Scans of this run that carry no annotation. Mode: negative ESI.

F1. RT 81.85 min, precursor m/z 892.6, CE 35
595.5:11, 761.6:197, 832.5:1000, 833.5:132

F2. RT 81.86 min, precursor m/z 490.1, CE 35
265.3:12, 292.3:12, 425.4:10, 452.3:30, 454.2:1000, 455.2:14, 472.5:10

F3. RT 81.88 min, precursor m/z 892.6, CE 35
761.5:161, 821.7:15, 832.5:1000, 833.5:142, 846.5:26, 854.3:13

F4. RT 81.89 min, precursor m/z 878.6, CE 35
282.2:13, 323.5:12, 461.7:15, 747.5:70, 798.9:17, 804.7:14, 818.6:1000, 832.7:28, 834.4:14, 860.9:26

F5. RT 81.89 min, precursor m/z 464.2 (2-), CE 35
241.1:282, 255.2:604, 267.3:216, 375.2:1000, 391.4:417, 553.4:305, 687.5:375, 736.5:639, 737.5:305, 753.5:662

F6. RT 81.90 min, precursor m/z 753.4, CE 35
241.0:415, 255.2:572, 279.4:282, 293.2:371, 297.1:217, 391.3:534, 497.3:182, 553.4:1000, 571.4:163, 591.5:104

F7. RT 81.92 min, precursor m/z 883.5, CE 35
329.3:1000, 330.4:143, 391.3:63, 465.3:344, 466.4:77, 553.4:104, 571.5:154, 627.4:351, 628.4:65, 721.5:118

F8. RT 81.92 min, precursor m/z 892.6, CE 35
295.4:11, 447.4:10, 740.7:11, 761.0:27, 761.6:172, 775.6:13, 832.6:1000, 833.5:156, 874.5:15

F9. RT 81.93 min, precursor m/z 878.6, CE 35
726.5:14, 747.7:73, 778.6:14, 792.1:16, 798.3:35, 818.6:1000, 828.6:16, 832.7:18, 842.3:14, 860.1:17

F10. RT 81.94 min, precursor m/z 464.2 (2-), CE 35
241.1:524, 255.3:558, 375.2:1000, 391.3:398, 553.5:312, 575.6:262, 673.3:473, 688.5:261, 736.5:935, 753.6:364

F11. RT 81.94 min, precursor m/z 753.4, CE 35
223.0:173, 241.0:280, 255.3:573, 279.3:120, 293.4:315, 297.2:83, 391.4:279, 497.2:276, 553.4:1000, 571.5:450

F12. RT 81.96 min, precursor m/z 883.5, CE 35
329.3:1000, 330.4:139, 391.3:80, 465.3:364, 466.3:63, 553.4:126, 571.4:136, 627.4:339, 628.5:80, 721.6:115

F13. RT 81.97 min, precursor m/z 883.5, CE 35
329.3:1000, 330.3:478, 465.3:257, 466.3:339, 467.3:123, 553.3:127, 554.6:125, 627.4:139, 628.4:335, 722.5:143

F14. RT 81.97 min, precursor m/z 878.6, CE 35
611.8:13, 747.6:96, 818.5:1000, 832.3:51, 841.8:14, 857.8:15

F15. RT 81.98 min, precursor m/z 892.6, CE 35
710.6:32, 759.0:17, 761.5:69, 762.5:269, 795.5:17, 832.6:582, 833.6:1000, 834.6:29, 871.4:16, 875.7:22

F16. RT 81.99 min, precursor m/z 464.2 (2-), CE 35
241.1:861, 255.3:841, 267.3:437, 375.3:701, 391.3:430, 553.4:481, 673.4:441, 687.6:569, 736.4:1000, 753.4:681

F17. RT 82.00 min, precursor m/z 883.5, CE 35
329.3:1000, 330.3:154, 391.3:96, 465.3:489, 466.4:76, 553.3:136, 571.4:198, 627.4:306, 628.4:78, 721.5:161

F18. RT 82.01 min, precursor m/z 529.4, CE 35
424.5:74, 469.4:1000

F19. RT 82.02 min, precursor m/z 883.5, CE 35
329.3:1000, 330.3:667, 331.4:133, 465.3:274, 466.3:264, 554.4:206, 572.4:217, 627.5:221, 628.4:312, 722.6:159

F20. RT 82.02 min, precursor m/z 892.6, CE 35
296.4:29, 596.4:16, 761.4:93, 762.5:170, 831.4:24, 832.5:489, 833.6:1000, 834.4:104, 846.4:25, 875.9:19

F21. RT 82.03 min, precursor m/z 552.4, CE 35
457.3:17, 492.5:1000, 493.5:646, 503.4:11, 509.3:11, 517.2:11

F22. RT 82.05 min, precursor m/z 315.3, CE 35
155.1:21, 183.2:28, 199.1:78, 229.2:13, 279.3:112, 293.3:23, 295.4:127, 297.3:1000, 298.3:18

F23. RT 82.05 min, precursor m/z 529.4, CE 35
424.4:64, 469.5:1000, 470.5:15

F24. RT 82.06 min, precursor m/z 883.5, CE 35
329.3:1000, 330.3:684, 465.2:371, 466.4:299, 553.5:115, 554.5:170, 572.4:193, 627.3:129, 628.2:344, 722.5:152

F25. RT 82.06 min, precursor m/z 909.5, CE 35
281.3:214, 329.3:1000, 465.3:322, 579.2:197, 597.5:123, 627.3:335, 747.5:108, 848.9:227, 849.9:250, 850.6:597

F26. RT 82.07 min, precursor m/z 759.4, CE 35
291.4:56, 293.3:82, 443.2:52, 583.6:108, 629.3:50, 647.5:41, 653.6:51, 659.5:588, 717.3:111, 741.5:1000

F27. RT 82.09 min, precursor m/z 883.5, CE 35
255.2:73, 329.3:1000, 391.3:99, 465.4:368, 553.4:194, 571.4:140, 627.3:398, 645.5:53, 721.5:128, 832.5:83

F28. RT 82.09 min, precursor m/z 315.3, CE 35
155.1:18, 183.1:34, 199.2:101, 229.3:18, 269.3:15, 279.3:124, 293.3:32, 295.3:123, 297.3:1000, 298.3:20

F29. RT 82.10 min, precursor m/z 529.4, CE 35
424.5:73, 469.5:1000, 470.5:14, 479.4:13

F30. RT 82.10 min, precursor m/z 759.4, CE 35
293.3:148, 431.5:81, 583.5:192, 623.4:64, 633.7:84, 659.5:1000, 671.5:78, 697.7:76, 741.6:933, 742.5:73

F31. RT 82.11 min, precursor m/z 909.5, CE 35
329.3:1000, 464.9:228, 465.5:400, 579.5:127, 615.4:97, 627.3:538, 747.7:98, 832.6:102, 849.6:184, 850.5:674

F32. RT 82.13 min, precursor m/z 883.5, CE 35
255.4:60, 297.1:31, 329.3:1000, 391.2:85, 465.3:361, 553.5:144, 571.5:177, 627.4:340, 721.5:138, 832.7:86

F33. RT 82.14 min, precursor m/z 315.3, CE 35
155.1:20, 181.1:12, 183.2:26, 199.1:75, 229.3:14, 279.4:107, 293.3:30, 295.3:129, 297.2:1000, 298.3:19

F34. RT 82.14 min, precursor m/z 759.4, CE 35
291.2:140, 327.3:116, 454.7:72, 516.4:85, 583.5:122, 633.2:114, 659.5:866, 699.5:65, 717.5:117, 741.5:1000

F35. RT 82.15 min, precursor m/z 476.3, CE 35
196.0:11, 214.1:14, 279.2:1000, 440.1:15, 458.3:14

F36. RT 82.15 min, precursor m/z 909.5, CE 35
281.4:152, 329.4:1000, 464.8:100, 465.4:265, 579.5:125, 597.5:265, 627.4:343, 747.6:93, 849.3:181, 850.5:492

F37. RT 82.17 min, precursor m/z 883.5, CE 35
255.3:70, 329.3:1000, 391.3:81, 465.4:313, 553.5:136, 571.4:136, 627.4:357, 721.5:158, 832.5:82, 833.6:55

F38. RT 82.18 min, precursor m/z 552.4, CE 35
221.8:18, 456.4:24, 492.4:1000, 516.1:18

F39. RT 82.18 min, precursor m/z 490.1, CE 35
279.3:26, 452.2:23, 454.2:1000, 455.3:18

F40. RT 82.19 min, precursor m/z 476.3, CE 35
196.1:19, 214.2:11, 279.2:1000, 430.0:10, 440.1:14

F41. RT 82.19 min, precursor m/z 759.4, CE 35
327.3:195, 583.5:175, 584.6:325, 631.5:266, 659.6:1000, 660.6:838, 679.4:317, 705.1:160, 741.3:478, 742.6:893

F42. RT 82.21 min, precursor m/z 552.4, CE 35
221.9:13, 456.2:24, 492.4:1000, 502.4:11

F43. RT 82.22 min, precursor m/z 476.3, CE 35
196.0:16, 214.1:19, 279.3:1000, 440.2:18, 457.8:11

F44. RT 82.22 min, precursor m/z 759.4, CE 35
328.8:132, 583.2:109, 584.5:456, 634.6:111, 647.7:112, 654.6:121, 659.6:729, 660.6:1000, 741.6:500, 742.5:448

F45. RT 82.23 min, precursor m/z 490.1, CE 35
279.3:28, 425.4:11, 452.4:22, 454.2:1000, 455.2:22, 471.3:11, 472.2:13

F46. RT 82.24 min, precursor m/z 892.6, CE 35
761.6:68, 762.5:172, 776.6:22, 777.8:13, 788.8:11, 832.5:260, 833.5:1000, 834.6:135, 847.7:19, 857.2:14

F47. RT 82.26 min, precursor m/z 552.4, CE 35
221.9:16, 456.4:13, 492.4:1000

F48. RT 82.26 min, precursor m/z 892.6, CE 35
761.0:16, 761.6:232, 775.4:19, 821.5:22, 832.6:1000, 833.6:92

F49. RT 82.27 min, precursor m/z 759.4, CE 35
293.2:185, 329.2:273, 583.5:476, 584.5:303, 653.6:165, 659.7:784, 660.6:1000, 708.3:189, 741.6:945, 742.5:710

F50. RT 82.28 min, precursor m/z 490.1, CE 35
279.2:34, 452.2:26, 454.3:1000, 455.3:20, 471.5:12

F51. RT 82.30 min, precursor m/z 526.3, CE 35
196.1:23, 214.0:17, 231.3:18, 285.4:137, 329.3:1000, 466.5:94, 488.1:11, 490.1:16

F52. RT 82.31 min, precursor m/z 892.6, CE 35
296.5:10, 761.5:177, 804.1:10, 821.3:11, 832.6:1000, 833.5:79

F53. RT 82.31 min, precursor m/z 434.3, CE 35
140.0:76, 152.9:24, 196.0:1000, 237.2:146, 313.4:34, 373.3:727, 377.6:27, 391.4:98, 397.9:33, 399.0:63

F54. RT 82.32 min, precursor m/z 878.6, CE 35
314.4:10, 490.3:11, 747.4:59, 773.7:13, 798.7:25, 810.0:14, 818.6:1000, 819.6:29, 832.3:22

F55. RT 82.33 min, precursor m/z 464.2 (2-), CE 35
241.1:42, 255.3:73, 267.3:1000, 375.4:72, 376.3:30, 391.4:37, 553.4:51, 736.4:60, 737.3:34, 753.5:43

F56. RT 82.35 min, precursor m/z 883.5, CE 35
329.3:1000, 330.4:160, 391.3:68, 465.3:322, 466.3:100, 553.5:164, 571.4:140, 627.4:326, 628.4:90, 721.6:138

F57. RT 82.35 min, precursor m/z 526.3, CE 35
196.1:14, 214.2:15, 231.2:16, 285.3:157, 329.3:1000, 465.4:15, 466.4:30

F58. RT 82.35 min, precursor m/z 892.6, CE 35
761.6:224, 832.5:1000, 833.6:45

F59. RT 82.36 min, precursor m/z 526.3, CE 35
196.0:31, 214.1:23, 231.2:19, 251.3:11, 285.3:126, 286.4:38, 329.3:1000, 330.3:301, 465.3:15, 466.4:17

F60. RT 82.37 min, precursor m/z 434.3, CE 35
140.0:81, 196.0:1000, 237.1:166, 313.3:30, 373.4:810, 377.3:36, 390.4:30, 391.4:39, 397.9:72, 415.3:30

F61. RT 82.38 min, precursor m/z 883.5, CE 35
329.3:1000, 330.3:238, 391.2:64, 465.3:268, 466.3:91, 553.4:112, 571.4:205, 627.4:368, 628.3:93, 721.5:108

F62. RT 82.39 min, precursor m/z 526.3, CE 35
196.0:25, 214.1:21, 231.3:19, 285.3:117, 286.4:34, 329.3:1000, 330.3:250, 466.5:11

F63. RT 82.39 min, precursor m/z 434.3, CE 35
139.9:52, 153.0:61, 196.1:1000, 237.1:160, 373.3:781, 377.4:29, 388.1:23, 391.4:22, 398.1:24, 415.6:21

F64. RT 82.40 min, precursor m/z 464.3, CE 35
196.1:35, 241.1:26, 255.3:50, 267.3:1000, 357.3:12, 375.3:65, 391.4:29, 420.3:13, 428.2:22, 451.3:14

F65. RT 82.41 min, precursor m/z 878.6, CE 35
325.3:13, 329.0:22, 391.4:15, 747.6:112, 749.7:13, 818.6:1000, 819.8:32, 820.6:17

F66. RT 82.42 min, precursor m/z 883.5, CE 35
255.3:115, 329.3:1000, 330.4:222, 465.2:376, 466.2:105, 553.4:180, 571.4:157, 627.3:367, 628.4:141, 721.5:172

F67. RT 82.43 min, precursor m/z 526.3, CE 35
196.1:25, 214.1:15, 231.3:14, 285.3:139, 286.4:33, 329.3:1000, 330.3:241

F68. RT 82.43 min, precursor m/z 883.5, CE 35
329.3:1000, 330.3:871, 331.3:147, 465.3:401, 466.3:388, 554.4:149, 572.5:165, 627.3:172, 628.3:458, 722.6:233

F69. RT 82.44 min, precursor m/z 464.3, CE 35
196.1:20, 241.1:33, 255.3:27, 267.3:1000, 295.4:18, 375.2:35, 391.3:14, 445.2:11

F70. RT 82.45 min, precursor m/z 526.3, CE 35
196.2:23, 214.0:39, 285.4:70, 286.3:151, 287.3:62, 329.3:367, 330.3:1000, 331.4:632, 478.4:51, 492.0:20

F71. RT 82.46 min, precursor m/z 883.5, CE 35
329.3:1000, 330.3:909, 331.4:120, 465.3:394, 466.3:449, 554.5:167, 572.5:125, 627.4:200, 628.5:398, 722.6:135

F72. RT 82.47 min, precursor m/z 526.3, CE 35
196.0:13, 197.0:12, 214.1:23, 232.4:13, 285.4:49, 286.3:104, 287.3:33, 329.3:361, 330.3:1000, 331.3:388

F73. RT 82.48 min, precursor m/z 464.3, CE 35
196.1:15, 214.1:12, 241.1:30, 255.3:40, 267.3:1000, 375.1:34, 391.4:19, 420.3:11, 428.2:24, 447.1:12

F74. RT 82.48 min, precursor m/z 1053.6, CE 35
801.6:220, 866.8:118, 941.8:292, 943.7:1000, 1015.3:88, 1017.3:240, 1018.0:313, 1035.6:77

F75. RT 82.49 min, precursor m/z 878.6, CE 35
412.4:21, 492.3:14, 747.3:87, 791.4:12, 817.6:45, 818.6:1000, 819.7:15, 828.5:19, 832.3:15, 861.6:17

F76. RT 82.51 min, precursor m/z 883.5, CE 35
255.3:84, 329.3:1000, 391.3:93, 465.4:458, 553.3:191, 571.5:177, 627.4:352, 721.6:168, 832.5:72, 833.7:42

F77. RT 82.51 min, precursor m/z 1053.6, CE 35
461.6:422, 732.7:1000, 769.4:239, 941.6:617, 942.5:234, 944.1:765, 993.4:555, 1007.3:312, 1009.4:987, 1015.5:789

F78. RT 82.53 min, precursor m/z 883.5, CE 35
329.3:1000, 330.3:583, 465.4:234, 466.3:229, 553.3:164, 571.4:120, 572.5:182, 627.3:228, 628.3:446, 722.5:117

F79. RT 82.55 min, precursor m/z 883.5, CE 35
255.4:78, 329.3:1000, 391.2:129, 465.3:420, 553.4:181, 571.4:153, 627.4:322, 645.3:39, 721.6:167, 832.6:85

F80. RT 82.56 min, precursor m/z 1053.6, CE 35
526.4:980, 606.3:524, 678.8:405, 750.3:707, 930.6:495, 985.7:1000, 991.9:609, 995.1:454, 1015.7:940, 1035.8:643

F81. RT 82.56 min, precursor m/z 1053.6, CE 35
527.4:210, 738.0:1000, 747.1:126, 893.6:848, 943.7:286, 956.4:292, 983.4:886, 995.4:895, 1033.0:463, 1036.2:752

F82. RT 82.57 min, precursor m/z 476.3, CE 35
214.1:23, 279.2:1000, 440.3:20, 457.6:11

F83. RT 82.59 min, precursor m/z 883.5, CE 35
255.3:95, 329.3:1000, 391.3:80, 465.4:437, 553.4:216, 571.5:204, 627.4:348, 645.4:34, 721.6:130, 832.6:92

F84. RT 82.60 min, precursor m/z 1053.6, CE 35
426.0:434, 590.9:668, 617.4:939, 674.7:1000, 906.1:889, 1016.6:872, 1018.4:939, 1036.7:533

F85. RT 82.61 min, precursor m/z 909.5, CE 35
281.3:178, 329.3:1000, 465.4:692, 579.3:313, 597.4:182, 627.4:357, 747.6:148, 848.6:128, 849.7:286, 850.6:270

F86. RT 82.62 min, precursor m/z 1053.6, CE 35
782.6:948, 804.4:453, 941.7:421, 996.4:1000

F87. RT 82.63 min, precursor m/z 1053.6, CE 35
295.9:708, 631.4:970, 724.7:304, 759.4:225, 964.2:362, 1036.6:1000

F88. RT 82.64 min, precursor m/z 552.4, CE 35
221.8:22, 456.3:59, 492.4:1000, 516.1:18

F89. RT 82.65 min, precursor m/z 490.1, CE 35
452.3:18, 454.2:1000, 455.3:12, 471.4:13

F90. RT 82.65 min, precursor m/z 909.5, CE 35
281.3:133, 329.3:1000, 465.4:457, 579.3:131, 597.4:132, 625.3:116, 627.3:378, 747.3:217, 849.4:209, 850.5:303

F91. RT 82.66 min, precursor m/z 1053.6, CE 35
762.2:415, 808.9:845, 905.6:528, 951.6:1000, 957.5:433, 966.7:552, 996.5:448, 1011.5:443, 1046.0:201

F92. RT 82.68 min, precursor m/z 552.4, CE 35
221.8:25, 456.2:27, 492.4:1000

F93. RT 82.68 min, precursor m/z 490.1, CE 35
415.4:17, 452.2:24, 454.2:1000, 455.3:14, 471.4:11

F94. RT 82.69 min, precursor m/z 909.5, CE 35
281.4:168, 329.3:1000, 465.4:505, 579.3:265, 597.5:108, 627.3:482, 747.5:143, 748.4:83, 849.5:280, 850.3:394

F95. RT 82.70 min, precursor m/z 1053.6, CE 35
653.4:1000, 828.6:707

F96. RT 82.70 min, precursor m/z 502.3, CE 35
214.0:13, 277.2:11, 305.3:1000, 456.3:12, 466.2:42

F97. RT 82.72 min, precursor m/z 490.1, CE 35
415.6:22, 452.1:22, 454.2:1000, 455.3:10, 471.3:15

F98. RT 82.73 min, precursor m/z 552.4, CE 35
221.8:36, 456.3:62, 492.5:1000, 516.2:19

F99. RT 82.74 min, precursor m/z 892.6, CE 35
761.5:262, 775.6:13, 787.6:13, 812.5:11, 821.2:18, 832.5:1000, 833.5:113

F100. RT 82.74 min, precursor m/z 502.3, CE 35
214.2:14, 305.3:1000, 466.1:19

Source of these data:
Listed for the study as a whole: food metagenome, blank sample
Acquired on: LTQ-FT (Thermo Fisher Scientific)
Sample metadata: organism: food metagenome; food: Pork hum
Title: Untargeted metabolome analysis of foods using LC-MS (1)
